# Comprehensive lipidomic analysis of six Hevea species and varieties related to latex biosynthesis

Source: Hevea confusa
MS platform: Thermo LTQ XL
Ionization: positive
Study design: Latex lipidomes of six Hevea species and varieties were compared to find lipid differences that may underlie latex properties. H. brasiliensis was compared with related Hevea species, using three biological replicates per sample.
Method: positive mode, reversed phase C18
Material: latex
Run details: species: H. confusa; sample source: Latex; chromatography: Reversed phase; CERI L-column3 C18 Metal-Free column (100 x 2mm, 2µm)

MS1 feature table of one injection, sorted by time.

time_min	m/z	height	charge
24.33	639.2	4.4e3	-
24.46	812.6	1.1e4	-
24.46	361.3	6.9e3	-
24.46	401.2	5.1e3	-
24.46	763.4	3.9e3	-
24.53	950.7	1.0e4	1
24.53	780.6	9.8e3	-
24.53	473.4	7.6e3	-
24.53	1205.9	6.9e3	-
24.53	790.4	4.7e3	-
24.53	982.8	4.1e3	-
24.60	683.6	8.7e3	-
24.60	952.7	7.3e3	-
24.60	209.1	4.9e3	-
24.60	477.4	3.9e3	-
24.60	327.2	3.3e3	-
24.66	411.3	9.1e3	-
24.66	746.6	9.1e3	-
24.66	563.5	9.0e3	-
24.66	509.4	9.0e3	-
24.66	245.2	6.9e3	-
24.66	910.8	4.8e3	-
24.66	538.4	4.1e3	-
24.80	949.7	8.5e3	-
24.87	784.7	9.4e3	-
24.87	639.2	5.7e3	-
24.87	445.1	5.2e3	-
24.87	532.4	5.1e3	-
24.93	908.7	8.7e3	-
24.93	874.7	5.8e3	-
24.93	349.2	4.5e3	-
24.93	281.1	4.4e3	-
24.93	975.3	3.8e3	-
25.00	1057.8	9.6e3	-
25.00	1080.3	4.5e3	-
25.07	730.7	8.6e3	-
25.07	731.7	7.1e3	-
25.14	1106.9	9.9e3	-
25.14	795.7	6.5e3	-
25.14	401.1	5.0e3	-
25.14	728.7	5.0e3	-
25.14	880.7	3.9e3	-
25.21	481.9	1.1e4	-
25.21	745.3	8.4e3	-
25.21	664.5	6.7e3	-
25.34	1038.8	9.4e3	-
25.40	501.4	1.0e4	-
25.40	595.2	7.6e3	-
25.40	924.8	6.4e3	-
25.40	879.7	6.2e3	-
25.47	497.2	1.1e4	-
25.47	1259.6	8.9e3	-
25.47	359.0	8.2e3	-
25.47	249.1	8.1e3	-
25.47	537.4	7.1e3	-
25.47	928.8	7.1e3	-
25.54	639.2	3.7e3	-
25.60	1194.4	9.1e3	-
25.60	716.2	8.4e3	-
25.67	927.2	7.1e3	-
25.67	1193.4	6.2e3	-
25.67	281.1	3.3e3	-
25.74	1085.8	1.1e4	-
25.74	689.6	6.8e3	-
25.74	1080.3	5.1e3	-
25.81	793.2	6.1e3	-
25.81	813.2	5.0e3	-
25.87	341.1	9.2e3	-
25.87	597.4	7.3e3	-
25.87	790.4	4.6e3	-
25.94	349.2	5.3e3	-
26.01	1005.8	1.1e4	-
26.01	877.7	1.1e4	-
26.01	327.2	9.0e3	-
26.01	409.3	8.2e3	-
26.01	1392.4	7.4e3	-
26.01	686.5	6.3e3	-
26.01	519.2	4.8e3	-
26.08	231.2	6.5e3	-
26.08	209.1	5.5e3	-
26.21	971.8	1.0e4	-
26.28	636.6	9.9e3	-
26.28	445.2	8.0e3	-
26.28	920.8	7.2e3	-
26.34	525.4	1.0e4	-
26.34	1146.6	9.3e3	-
26.34	359.0	9.2e3	-
26.34	873.8	8.5e3	-
26.34	297.2	8.2e3	-
26.34	221.1	7.8e3	-
26.34	756.7	7.4e3	-
26.34	259.2	6.1e3	-
26.40	968.8	6.9e3	-
26.54	519.2	4.8e3	-
26.60	764.7	9.4e3	-
26.60	787.8	5.3e3	-
26.67	217.1	4.2e3	-
26.74	768.7	8.8e3	-
26.74	794.7	8.5e3	-
26.81	429.1	1.0e4	-
26.81	664.5	8.7e3	-
26.81	1336.0	8.4e3	-
26.94	1292.4	8.0e3	-
26.94	1080.3	7.9e3	-
27.01	567.5	1.1e4	-
27.01	808.7	1.1e4	-
27.14	698.2	6.1e3	-
27.21	809.7	6.1e3	-
27.21	1146.6	4.5e3	-
27.27	371.1	1.1e4	-
27.27	249.1	1.1e4	-
27.27	720.6	9.5e3	-
27.34	719.6	1.1e4	-
27.34	523.5	7.6e3	-
27.41	1487.2	1.0e4	1
27.41	888.8	8.7e3	-
27.47	578.5	9.3e3	-
27.47	1036.9	8.5e3	-
27.47	972.8	7.0e3	-
27.47	809.2	5.2e3	-
27.54	537.5	7.5e3	-
27.54	431.3	7.2e3	-
27.54	1026.9	5.2e3	-
27.54	976.3	4.0e3	-
27.60	836.8	1.1e4	-
27.60	944.8	9.9e3	-
27.60	943.8	6.0e3	-
27.60	793.2	5.3e3	-
27.67	595.2	9.2e3	-
27.67	862.8	8.0e3	-
27.67	219.2	7.3e3	-
27.67	327.3	6.2e3	-
27.67	730.7	5.2e3	-
27.74	870.8	9.8e3	-
27.74	677.6	4.6e3	-
27.80	1004.9	1.1e4	-
27.80	203.1	1.1e4	-
27.80	1079.0	1.1e4	-
27.87	1315.1	9.0e3	-
27.87	249.1	6.3e3	-
27.87	864.8	5.5e3	-
27.87	1188.0	5.0e3	-
27.94	935.8	1.1e4	-
27.94	988.9	9.5e3	-
27.94	866.8	9.3e3	-
27.94	1018.9	6.4e3	-
28.01	1491.2	1.1e4	1
28.07	1189.1	9.8e3	-
28.07	928.2	8.8e3	-
28.07	647.5	7.9e3	-
28.07	763.4	6.4e3	-
28.14	1020.9	1.0e4	-
28.14	989.9	8.7e3	-
28.14	1048.3	5.4e3	-
28.14	1027.9	5.1e3	-
28.21	579.5	9.3e3	-
28.21	401.1	5.5e3	-
28.21	1344.1	4.8e3	-
28.21	498.2	3.5e3	-
28.27	1046.9	8.2e3	-
28.27	699.6	5.5e3	-
28.34	1003.9	7.2e3	-
28.34	867.8	5.9e3	-
28.34	790.2	5.9e3	-
28.34	355.3	5.3e3	-
28.41	976.3	6.4e3	-
28.48	331.2	8.2e3	-
28.48	281.1	6.8e3	-
28.48	359.0	6.8e3	-
28.54	1002.9	7.1e3	-
28.54	790.3	6.4e3	-
28.54	219.2	5.3e3	-
28.61	221.1	5.7e3	-
28.61	926.3	4.0e3	-
28.68	894.8	6.1e3	-
28.68	1096.3	5.7e3	-
28.68	225.0	4.3e3	-
28.74	341.1	8.6e3	-
28.74	295.1	5.9e3	-
28.74	1260.6	5.5e3	-
28.74	596.2	5.1e3	-
28.74	218.7	2.2e3	-
28.81	1319.2	1.1e4	1
28.81	445.1	8.4e3	-
28.88	281.1	8.7e3	-
28.88	1149.0	6.8e3	1
28.88	1030.9	6.3e3	1
29.01	1348.3	5.6e3	-
29.01	249.1	4.9e3	-
29.01	809.2	4.7e3	-
29.08	699.6	5.5e3	-
29.14	936.9	1.0e4	1
29.14	1584.0	9.0e3	-
29.14	1095.3	7.2e3	-
29.14	1065.9	6.7e3	-
29.14	1031.5	4.4e3	-
29.21	950.9	9.1e3	1
29.21	487.3	5.7e3	-
29.21	746.3	5.5e3	-
29.21	519.1	5.4e3	-
29.28	867.3	4.6e3	-
29.34	1496.4	9.5e3	-
29.34	964.9	7.1e3	1
29.34	1396.9	7.1e3	-
29.34	789.2	6.5e3	-
29.34	687.2	6.1e3	-
29.41	1259.6	1.1e4	-
29.41	1571.4	9.2e3	-
29.48	698.2	9.6e3	-
29.48	1081.3	6.8e3	-
29.48	1506.6	5.1e3	-
29.54	341.1	8.2e3	-
29.54	1146.6	6.6e3	-
29.54	219.2	6.4e3	-
29.54	1461.3	6.2e3	-
29.54	1019.3	5.7e3	-
29.61	503.1	8.1e3	-
29.61	1104.0	7.1e3	-
29.68	223.1	9.6e3	-
29.68	209.1	7.7e3	-
29.68	249.1	7.2e3	-
29.68	327.2	4.4e3	-
29.74	929.3	5.1e3	-
29.74	281.1	5.1e3	-
29.81	1031.5	4.8e3	-
29.88	349.2	7.7e3	-
29.94	1249.2	1.1e4	1
29.94	209.1	8.1e3	-
29.94	1247.1	6.8e3	-
29.94	401.1	6.4e3	-
29.94	503.1	5.0e3	-
30.01	1569.4	9.0e3	-
30.01	596.2	5.0e3	-
30.01	1260.6	4.9e3	-
30.08	639.2	5.3e3	-
30.08	763.4	5.0e3	-
30.08	699.6	4.7e3	-
30.08	621.2	3.6e3	-
30.14	885.3	7.3e3	-
30.14	1096.3	6.5e3	-
30.14	1555.4	5.7e3	-
30.14	281.1	5.2e3	-
30.14	926.3	4.7e3	-
30.14	415.1	4.1e3	-
30.21	223.1	8.7e3	-
30.21	793.2	6.4e3	-
30.21	341.1	5.0e3	-
30.21	597.3	4.9e3	-
30.28	331.2	7.0e3	-
30.28	664.5	5.8e3	-
30.34	1172.3	3.2e3	-
30.41	687.2	5.0e3	-
30.41	532.4	4.3e3	-
30.41	909.3	3.1e3	-
30.48	1011.5	1.0e4	-
30.48	221.1	6.0e3	-
30.48	427.2	2.8e3	-
30.55	746.3	5.1e3	-
30.55	327.3	4.5e3	-
30.55	225.0	2.8e3	-
30.62	297.1	2.8e3	-
30.68	513.8	8.6e3	-
30.68	993.4	3.7e3	-
30.68	1012.5	3.3e3	-
30.75	573.9	7.4e3	-
30.75	408.8	7.2e3	-
30.75	1025.3	5.4e3	-
30.75	527.9	5.1e3	-
30.75	404.8	4.5e3	-
30.75	509.8	3.5e3	-
30.82	363.8	4.3e3	-
30.82	737.2	2.6e3	-
30.89	705.6	6.3e3	-
30.89	905.2	6.0e3	-
30.96	519.2	9.8e3	-
31.00	791.4	3.2e3	-
31.00	231.1	2.0e3	-
31.01	706.6	3.0e3	-
31.02	721.6	2.9e3	-
31.03	341.1	6.2e3	-
31.04	519.2	1.1e4	1
31.04	767.3	5.2e3	-
31.06	223.0	4.8e3	-
31.06	1079.3	3.7e3	-
31.06	921.2	3.1e3	-
31.07	813.2	5.3e3	-
31.07	503.1	3.0e3	-
31.08	829.2	2.4e3	-
31.10	359.0	7.0e3	-
31.10	470.8	6.8e3	-
31.10	790.4	5.2e3	-
31.10	221.1	4.7e3	-
31.10	467.8	2.9e3	-
31.11	519.2	7.5e3	-
31.11	481.9	4.2e3	-
31.13	341.1	5.7e3	-
31.13	573.9	5.7e3	-
31.13	790.4	5.2e3	-
31.13	527.9	3.5e3	-
31.16	219.2	3.9e3	-
31.16	223.0	3.8e3	-
31.20	408.8	9.5e3	-
31.20	569.9	5.2e3	-
31.20	445.8	4.3e3	-
31.20	490.8	3.3e3	-
31.21	422.8	2.8e3	-
31.24	415.0	5.0e3	-
31.24	349.2	3.3e3	-
31.26	227.0	4.2e3	-
31.27	361.0	3.7e3	-
31.27	503.2	3.4e3	-
31.27	571.9	3.3e3	-
31.33	573.9	9.0e3	-
31.33	466.8	6.7e3	-
31.33	663.5	5.7e3	-
31.33	509.8	4.1e3	-
31.34	393.1	8.4e3	-
31.34	359.8	5.9e3	-
31.34	511.8	4.2e3	-
31.34	745.3	3.7e3	-
31.34	464.8	2.6e3	-
31.35	341.1	7.0e3	-
31.35	219.2	3.7e3	-
31.35	587.9	3.6e3	-
31.39	375.0	3.3e3	-
31.41	361.0	6.3e3	-
31.41	341.1	5.7e3	-
31.43	330.8	1.0e4	-
31.43	573.9	8.7e3	-
31.43	510.0	5.2e3	-
31.43	1106.7	3.6e3	-
31.43	318.8	3.2e3	-
31.43	356.0	2.2e3	-
31.44	401.1	4.0e3	-
31.46	546.9	3.6e3	-
31.46	470.8	2.7e3	-
31.48	295.9	3.7e3	-
31.48	1303.3	2.1e3	-
31.49	341.1	6.1e3	-
31.49	510.0	5.2e3	-
31.49	535.8	3.1e3	-
31.52	481.9	1.1e4	-
31.52	344.9	3.8e3	-
31.52	426.8	2.8e3	-
31.60	219.2	3.1e3	-
31.68	226.9	2.0e3	-
31.74	203.1	2.1e3	-
31.75	404.8	9.4e3	-
31.75	363.8	7.2e3	-
31.75	361.0	6.3e3	-
31.75	663.5	4.7e3	-
31.75	301.9	3.4e3	-
31.76	223.1	3.8e3	-
31.76	430.0	1.7e3	-
31.77	225.1	2.9e3	-
31.77	1011.5	2.4e3	-
31.84	429.1	5.8e3	-
31.86	341.1	5.6e3	-
31.87	401.1	3.3e3	-
31.90	203.1	2.5e3	-
31.94	211.0	1.5e3	-
31.95	299.0	4.6e3	-
31.96	209.1	2.3e3	-
31.97	1010.4	2.5e3	-
32.01	281.1	4.5e3	-
32.03	1146.6	2.6e3	-
32.04	341.1	5.1e3	-
32.04	221.1	3.6e3	-
32.05	468.8	5.1e3	-
32.08	219.2	4.0e3	-
32.14	341.1	4.7e3	-
32.15	225.0	2.2e3	-
32.16	288.9	2.1e3	-
32.17	223.1	2.6e3	-
32.18	429.1	4.4e3	-
32.18	209.1	1.7e3	-
32.24	341.1	4.9e3	-
32.24	401.1	3.4e3	-
32.25	221.1	2.6e3	-
32.29	341.1	4.2e3	-
32.32	299.1	5.1e3	-
32.32	209.0	2.1e3	-
32.33	415.1	4.6e3	-
32.36	429.1	5.2e3	-
32.36	519.2	2.8e3	-
32.37	281.1	4.2e3	-
32.37	221.1	2.9e3	-
32.44	225.0	2.2e3	-
32.45	341.1	5.1e3	-
32.53	355.1	8.4e3	-
32.53	401.1	2.6e3	-
32.55	209.1	2.2e3	-
32.57	281.1	3.5e3	-
32.59	341.1	3.9e3	-
32.60	221.1	3.7e3	-
32.65	341.1	4.6e3	-
32.65	221.0	3.4e3	-
32.66	429.1	5.0e3	-
32.66	415.1	3.6e3	-
32.68	282.9	2.1e3	-
